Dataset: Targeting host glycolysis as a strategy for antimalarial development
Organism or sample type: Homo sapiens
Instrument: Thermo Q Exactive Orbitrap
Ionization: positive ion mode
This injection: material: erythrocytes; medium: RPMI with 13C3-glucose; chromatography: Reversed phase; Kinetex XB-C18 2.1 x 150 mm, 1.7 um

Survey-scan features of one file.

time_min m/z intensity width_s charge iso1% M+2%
1.20 74.061 7.6e6 5 - - -
1.20 149.023 2.5e6 5 1 10 -
1.20 530.116 2.1e6 6 1 38 -
1.20 113.108 2.0e6 6 - - -
1.20 386.160 1.2e6 5 - - -
1.20 244.079 1.1e6 3 - - -
1.20 533.125 1.0e6 4 - - -
1.20 295.026 9.3e5 6 - - -
1.20 128.951 7.9e5 4 - - -
1.20 159.113 7.7e5 8 - - -
1.20 175.108 7.5e5 4 - - -
1.20 356.185 7.4e5 3 - - -
1.20 113.964 6.9e5 5 - - -
1.20 199.169 6.0e5 5 - - -
1.20 101.060 5.5e5 4 - - -
1.20 84.082 5.1e5 4 - - -
1.20 535.119 5.1e5 4 - - -
1.20 348.111 4.9e5 3 - - -
1.20 148.977 4.7e5 4 - - -
1.20 186.956 4.6e5 5 - - -
1.20 327.994 4.6e5 3 - - -
1.20 371.101 4.4e5 4 - - -
1.20 135.102 4.4e5 4 - - -
1.20 163.039 4.1e5 4 - - -
1.20 163.075 4.1e5 4 - - -
1.21 72.082 2.5e7 3 1 5 -
1.21 160.133 1.4e7 4 1 7 -
1.21 192.160 6.2e6 3 1 12 -
1.21 134.027 5.4e6 2 - - -
1.21 203.139 2.6e6 5 1 7 -
1.21 186.113 2.0e6 3 - - -
1.21 188.128 1.3e6 4 - - -
1.21 88.022 1.0e6 3 - - -
1.21 172.133 8.9e5 3 - - -
1.22 79.022 3.1e9 7 - - -
1.22 81.018 1.8e8 8 - - -
1.22 204.123 4.6e7 3 1 9 -
1.22 182.081 4.1e7 3 1 9 -
1.22 150.058 2.9e7 3 - - -
1.22 241.155 2.6e7 3 1 12 -
1.22 136.076 1.7e7 3 - - -
1.22 229.155 1.5e7 3 1 11 -
1.22 218.139 1.2e7 3 1 13 -
1.22 165.055 1.0e7 3 - - -
1.22 123.044 6.4e6 3 - - -
1.22 133.032 6.1e6 3 - - -
1.22 375.224 5.3e6 3 - - -
1.22 230.096 5.2e6 3 - - -
1.22 147.044 3.8e6 2 - - -
1.22 262.128 3.1e6 3 - - -
1.22 205.119 2.9e6 3 - - -
1.22 104.053 2.7e6 3 - - -
1.22 119.050 2.7e6 2 - - -
1.22 262.165 2.6e6 3 - - -
1.22 215.139 2.6e6 3 - - -
1.22 246.091 1.7e6 3 - - -
1.22 133.100 1.1e6 3 - - -
1.22 189.124 1.0e6 3 - - -
1.22 219.134 9.4e5 3 - - -
1.22 200.128 7.4e5 3 - - -
1.22 149.064 6.5e5 5 - - -
1.23 132.102 2.6e8 3 1 7 -
1.23 86.097 7.9e7 3 1 6 -
1.23 101.004 7.0e7 4 1 2 5
1.23 123.056 3.9e7 4 1 7 -
1.23 116.978 7.0e6 4 - - -
1.23 179.017 5.3e6 4 - - -
1.23 210.116 5.3e6 3 - - -
1.23 714.643 2.1e6 3 - - -
1.23 370.201 1.3e6 3 - - -
1.23 157.041 1.1e6 13 - - -
1.23 144.490 8.1e5 3 - - -
1.24 166.086 1.3e7 7 1 11 -
1.24 120.081 1.1e7 7 1 14 -
1.24 507.355 6.2e6 3 1 30 -
1.24 188.071 4.6e6 9 - - -
1.24 205.097 2.6e6 4 - - -
1.24 890.650 1.4e6 5 - - -
1.24 614.359 1.4e6 4 - - -
1.24 695.104 1.3e6 3 - - -
1.24 522.329 1.1e6 4 - - -
1.24 773.491 7.9e5 3 - - -
1.25 376.260 1.2e7 8 1 20 -
1.25 414.215 5.9e6 6 1 23 -
1.25 841.390 3.3e6 5 - - -
1.25 398.242 3.1e6 4 - - -
1.25 247.144 2.7e6 10 - - -
1.25 79.029 2.6e6 4 - - -
1.25 757.900 2.1e6 5 - - -
1.25 721.100 2.0e6 7 - - -
1.25 722.146 1.7e6 7 - - -
1.25 757.553 1.5e6 7 - - -
1.25 756.299 1.1e6 3 - - -
1.25 394.290 8.0e5 3 - - -
1.26 79.020 1.8e7 6 - - -
1.26 842.222 4.5e6 5 - - -
1.26 842.056 3.3e6 3 - - -
1.26 722.050 3.1e6 5 - - -
1.26 688.410 2.5e6 6 - - -
1.26 797.686 1.8e6 6 - - -
1.26 659.352 1.7e6 4 - - -
1.26 796.109 1.7e6 3 - - -
1.26 659.393 1.4e6 6 - - -
1.26 891.765 1.1e6 6 - - -
1.26 841.946 1.0e6 6 - - -
1.27 79.019 8.4e6 7 - - -
1.27 721.241 2.8e6 5 - - -
1.27 721.194 2.7e6 7 - - -
1.27 797.844 2.5e6 5 - - -
1.27 658.698 1.7e6 6 - - -
1.27 890.886 1.2e6 2 - - -
1.27 840.998 1.1e6 4 - - -
1.27 797.423 7.8e5 5 - - -
1.27 803.366 6.9e5 6 - - -
1.28 758.152 4.2e6 5 - - -
1.28 757.352 4.1e6 4 2 55 -
1.28 721.288 4.0e6 4 - - -
1.28 758.001 3.5e6 6 - - -
1.28 798.002 3.4e6 4 - - -
1.28 797.001 3.4e6 5 - - -
1.28 689.185 3.3e6 3 - - -
1.28 798.054 3.3e6 5 - - -
1.28 757.253 3.2e6 7 1 61 -
1.28 841.167 3.1e6 4 1 77 -
1.28 688.503 2.7e6 5 1 40 -
1.28 757.401 2.5e6 4 - - -
1.28 841.498 2.2e6 7 2 81 -
1.28 796.841 2.2e6 2 - - -
1.28 721.051 2.0e6 4 3 159 -
1.28 689.366 2.0e6 6 - - -
1.28 658.743 1.8e6 5 - - -
1.28 689.322 1.8e6 7 - - -
1.28 891.646 1.8e6 5 - - -
1.28 658.830 1.6e6 3 - - -
1.28 688.365 1.6e6 5 - - -
1.28 797.372 1.5e6 5 - - -
1.28 658.785 1.3e6 5 - - -
1.28 721.810 1.3e6 6 - - -
1.28 891.706 1.0e6 4 - - -
1.28 891.468 9.0e5 6 - - -
1.28 688.821 8.6e5 5 - - -
1.28 796.366 8.5e5 5 - - -
1.28 720.094 6.9e5 6 - - -
1.29 758.101 4.7e6 4 - - -
1.29 757.201 4.4e6 4 1 53 -
1.29 722.002 4.3e6 4 - - -
1.29 797.107 4.2e6 6 1 48 -
1.29 797.055 3.8e6 5 - - -
1.29 841.279 3.6e6 6 1 65 -
1.29 797.212 3.6e6 7 1 33 -
1.29 797.949 3.5e6 6 - - -
1.29 757.303 3.5e6 6 1 47 -
1.29 841.334 3.3e6 6 1 84 -
1.29 841.224 3.3e6 4 - - -
1.29 758.052 3.3e6 6 - - -
1.29 797.159 3.2e6 4 1 65 -
1.29 842.390 3.2e6 6 - - -
1.29 689.412 2.8e6 4 - - -
1.29 688.593 2.8e6 4 - - -
1.29 796.948 2.6e6 6 - - -
1.29 688.456 2.6e6 4 1 69 -
1.29 688.548 2.6e6 4 - - -
1.29 659.308 2.6e6 4 - - -
1.29 721.336 2.4e6 6 - - -
1.29 797.739 2.4e6 6 - - -
1.29 721.908 2.4e6 4 3 110 -
1.29 841.614 2.4e6 6 2 131 -
1.29 796.896 2.4e6 7 - - -
1.29 757.501 2.3e6 5 - - -
1.29 757.102 2.2e6 3 2 74 -
1.29 721.430 2.2e6 6 3 70 -
1.29 757.051 2.1e6 5 - - -
1.29 658.565 2.0e6 4 - - -
1.29 659.219 1.9e6 4 - - -
1.29 689.276 1.7e6 6 - - -
1.29 721.860 1.7e6 6 3 154 -
1.29 797.317 1.5e6 7 - - -
1.29 841.055 1.5e6 5 2 80 -
1.29 797.265 1.4e6 7 - - -
1.29 687.821 1.2e6 3 - - -
1.29 891.588 1.2e6 6 - - -
1.29 719.241 1.1e6 6 - - -
1.29 757.804 9.5e5 4 - - -
1.29 848.003 8.3e5 4 - - -
1.31 797.895 3.6e6 4 - - -
1.31 721.954 3.2e6 6 - - -
1.31 757.949 3.2e6 2 - - -
1.31 721.144 2.6e6 3 - - -
1.31 689.229 2.5e6 4 - - -
1.31 797.792 2.4e6 7 - - -
1.31 688.639 2.2e6 6 2 135 -
1.31 841.113 1.7e6 5 3 167 -
1.31 757.150 1.7e6 8 - - -
1.31 659.437 1.7e6 4 - - -
1.31 688.684 1.2e6 7 - - -
1.31 393.020 8.3e5 9 - - -
1.31 689.003 7.7e5 3 - - -
1.31 891.880 7.2e5 4 - - -
1.31 390.010 6.9e5 9 - - -
1.32 890.707 1.7e6 7 - - -
1.32 659.133 1.1e6 2 - - -
1.33 393.286 6.6e6 4 1 21 -
1.33 120.048 2.3e6 13 - - -
1.33 890.766 1.7e6 6 - - -
1.33 758.252 1.6e6 3 - - -
1.33 720.385 1.1e6 7 - - -
1.33 796.789 1.1e6 8 - - -
1.33 890.824 9.3e5 4 - - -
1.34 79.022 3.9e9 4 - - -
1.34 148.060 1.8e7 6 1 6 -
1.34 144.988 8.2e6 7 - - -
1.34 421.317 3.8e6 4 - - -
1.34 287.978 3.6e6 9 - - -
1.34 209.964 2.6e6 11 - - -
1.34 157.515 1.9e6 7 - - -
1.34 160.497 1.9e6 8 - - -
1.34 157.042 1.5e6 14 - - -
1.34 166.502 1.1e6 11 - - -
1.34 159.040 8.8e5 19 - - -
1.34 386.159 6.4e5 2 - - -
1.34 138.018 6.2e5 4 - - -
1.35 293.926 8.8e5 6 - - -
1.35 81.025 8.5e5 22 - - -
1.35 137.503 7.6e5 3 - - -
1.37 157.035 2.1e8 18 1 4 10
1.37 277.950 1.5e6 7 - - -
1.37 252.924 4.9e5 3 - - -
1.38 79.022 4.1e9 6 1 2 5
1.38 80.021 3.6e7 24 - - -
1.38 158.035 3.4e6 20 - - -
1.38 281.900 2.7e6 12 - - -
1.38 230.959 2.3e6 7 - - -
1.38 176.009 1.8e6 17 - - -
1.38 283.897 1.6e6 12 - - -
1.38 81.015 1.5e6 13 - - -
1.38 308.973 1.5e6 7 - - -
1.38 83.017 9.9e5 23 - - -
1.38 78.014 7.7e5 14 - - -
1.38 83.022 6.8e5 18 - - -
1.38 279.946 5.1e5 4 - - -
1.38 658.651 4.3e5 5 - - -
1.39 146.007 3.0e6 11 - - -
1.39 271.188 1.1e6 18 - - -
1.39 473.120 9.8e5 8 - - -
1.39 232.956 8.2e5 7 - - -
1.39 310.969 8.0e5 7 - - -
1.39 721.335 7.4e5 4 - - -
1.39 259.983 7.0e5 6 - - -
1.39 147.005 5.5e5 8 - - -
1.39 177.007 4.9e5 8 - - -
1.40 157.029 1.4e6 11 - - -
1.40 137.503 5.5e5 7 - - -
1.40 161.027 4.8e5 7 - - -
1.41 137.002 1.1e7 11 - - -
1.41 138.000 1.6e6 11 - - -
1.41 79.036 9.5e5 6 - - -
1.41 130.159 4.5e5 6 - - -
1.42 134.045 1.7e7 8 1 4 -
1.42 82.021 4.7e6 26 - - -
1.42 88.040 2.4e6 9 - - -
1.42 116.035 1.8e6 7 - - -
1.42 79.007 7.0e5 9 - - -
1.42 97.995 6.9e5 13 - - -
1.42 758.204 4.6e5 4 - - -
1.42 328.019 4.4e5 3 - - -
1.42 166.489 4.0e5 9 - - -
1.43 319.002 4.4e5 7 - - -
1.44 79.012 9.2e5 16 - - -
1.44 76.040 5.9e5 6 - - -
1.45 144.988 1.5e7 4 - - -
1.45 240.988 2.2e6 11 - - -
1.45 154.993 1.3e6 7 - - -
1.45 185.993 1.1e6 8 - - -
1.45 168.962 9.4e5 5 - - -
1.45 191.978 8.9e5 10 - - -
1.45 165.501 6.5e5 3 - - -
1.45 287.397 6.5e5 4 - - -
1.45 105.981 6.3e5 3 - - -
1.45 176.975 6.1e5 4 - - -
1.45 219.973 5.7e5 4 - - -
1.45 172.977 5.6e5 3 - - -
1.45 342.984 5.5e5 4 - - -
1.45 230.966 5.3e5 4 - - -
1.45 126.494 5.1e5 4 - - -
1.45 303.953 5.0e5 13 - - -
1.45 137.476 4.1e5 5 - - -
1.46 273.963 1.1e7 6 1 5 12
1.46 256.960 9.8e6 4 1 5 26
1.46 150.951 7.3e6 5 - - -
1.46 195.949 7.1e6 14 - - -
1.46 145.988 5.9e6 7 - - -
1.46 246.931 5.9e6 4 - - -
1.46 178.946 3.4e6 4 - - -
1.46 146.986 3.4e6 6 - - -
1.46 291.929 2.4e6 12 - - -
1.46 213.963 1.8e6 4 - - -
1.46 260.956 1.6e6 5 - - -
1.46 248.928 1.5e6 3 - - -
1.46 167.954 1.4e6 5 - - -
1.46 228.965 1.3e6 6 - - -
1.46 250.928 1.3e6 6 - - -
1.46 152.952 1.2e6 4 - - -
1.46 259.939 1.2e6 4 - - -
1.46 185.965 1.2e6 6 - - -
1.46 265.930 1.1e6 10 - - -
1.46 74.025 9.8e5 7 - - -
1.46 143.990 9.7e5 6 - - -
1.46 297.963 9.4e5 5 - - -
1.46 215.958 8.9e5 4 - - -
1.46 145.490 8.6e5 3 - - -
1.46 344.885 8.3e5 4 - - -
1.46 134.956 8.2e5 3 - - -
1.46 255.963 8.0e5 5 - - -
1.46 196.957 7.4e5 4 - - -
1.46 247.963 7.4e5 5 - - -
1.46 155.991 6.8e5 11 - - -
1.46 254.964 6.6e5 5 - - -
1.46 168.917 6.2e5 3 - - -
1.46 153.959 5.9e5 4 - - -
1.46 154.947 5.6e5 3 - - -
1.46 245.934 5.4e5 4 - - -
1.46 147.984 5.3e5 5 - - -
1.46 147.488 4.9e5 3 - - -
1.46 197.946 4.8e5 3 - - -
1.46 277.906 4.8e5 3 - - -
1.46 212.934 4.6e5 5 - - -
1.46 146.490 4.4e5 5 - - -
1.46 261.937 4.4e5 4 - - -
1.46 244.936 4.4e5 3 - - -
1.46 134.920 4.3e5 7 - - -
1.46 180.946 4.2e5 6 - - -
1.46 148.956 4.0e5 4 - - -
1.46 212.955 3.8e5 3 - - -
1.47 79.022 3.2e9 10 1 0 5
1.47 167.487 5.3e6 11 - - -
1.47 153.489 4.6e6 9 - - -
1.47 245.968 4.3e6 6 - - -
1.47 263.934 2.8e6 6 - - -
1.47 144.489 1.7e6 4 - - -
1.47 184.995 1.6e6 7 - - -
1.47 269.968 1.2e6 5 - - -
1.47 248.932 1.1e6 14 - - -
1.47 154.487 9.0e5 7 - - -
1.47 271.967 7.1e5 5 - - -
1.47 168.485 6.5e5 6 - - -
1.47 186.928 3.9e5 3 - - -
1.47 136.972 3.8e5 3 - - -
1.48 301.958 5.3e6 14 1 8 -
1.48 186.943 1.3e6 5 - - -
1.48 65.994 1.2e6 16 - - -
1.48 252.924 6.5e5 4 - - -
1.48 225.950 5.5e5 4 - - -
1.48 208.981 4.5e5 3 - - -
1.48 285.894 4.0e5 5 - - -
1.49 191.049 5.3e5 2 - - -
1.49 274.103 4.2e5 4 - - -
1.51 157.030 7.9e5 7 - - -
1.51 340.871 4.8e5 11 - - -
1.52 79.024 2.1e7 13 - - -
1.52 180.984 4.3e5 51 - - -
1.53 100.076 6.7e6 14 - - -
1.53 150.058 1.1e6 4 - - -
1.53 76.040 6.1e5 20 - - -
1.53 124.059 5.1e5 4 - - -
1.54 81.018 1.2e8 4 - - -
1.56 132.102 1.7e7 14 1 7 -
1.56 86.097 5.5e6 14 - - -
1.56 223.944 3.9e6 13 1 2 3
1.56 79.028 2.6e6 4 - - -
1.56 79.014 2.3e6 5 - - -
1.56 114.092 2.3e6 18 - - -
1.56 182.081 2.1e6 9 1 7 -
1.56 79.032 1.7e6 14 - - -
1.56 79.013 1.4e6 7 - - -
1.56 162.974 1.2e6 36 - - -
1.56 79.034 9.6e5 20 - - -
1.56 136.076 9.1e5 9 - - -
1.56 165.055 5.9e5 7 - - -
1.56 172.977 4.2e5 8 - - -
1.57 236.975 4.8e5 9 - - -
1.57 221.973 4.1e5 22 - - -
1.58 107.000 9.0e5 28 - - -
1.58 79.034 6.6e5 4 - - -
1.59 157.515 4.5e5 6 - - -
1.60 79.039 4.8e5 17 - - -
1.60 213.959 3.9e5 11 - - -
1.61 81.026 6.1e6 6 - - -
1.61 149.023 3.6e6 11 - - -
1.61 186.956 7.5e5 9 - - -
1.62 65.995 8.2e5 18 - - -
1.62 135.945 4.2e5 8 - - -
1.63 79.022 2.2e9 6 - - -
1.63 338.102 6.1e5 11 - - -
1.65 320.091 4.0e6 5 1 13 5
1.66 81.018 1.1e8 5 - - -
1.66 79.041 7.4e5 4 - - -
1.66 93.038 6.7e5 15 - - -
1.67 113.964 2.3e6 9 - - -
1.67 439.017 7.0e5 13 - - -
1.67 91.022 6.5e5 14 - - -
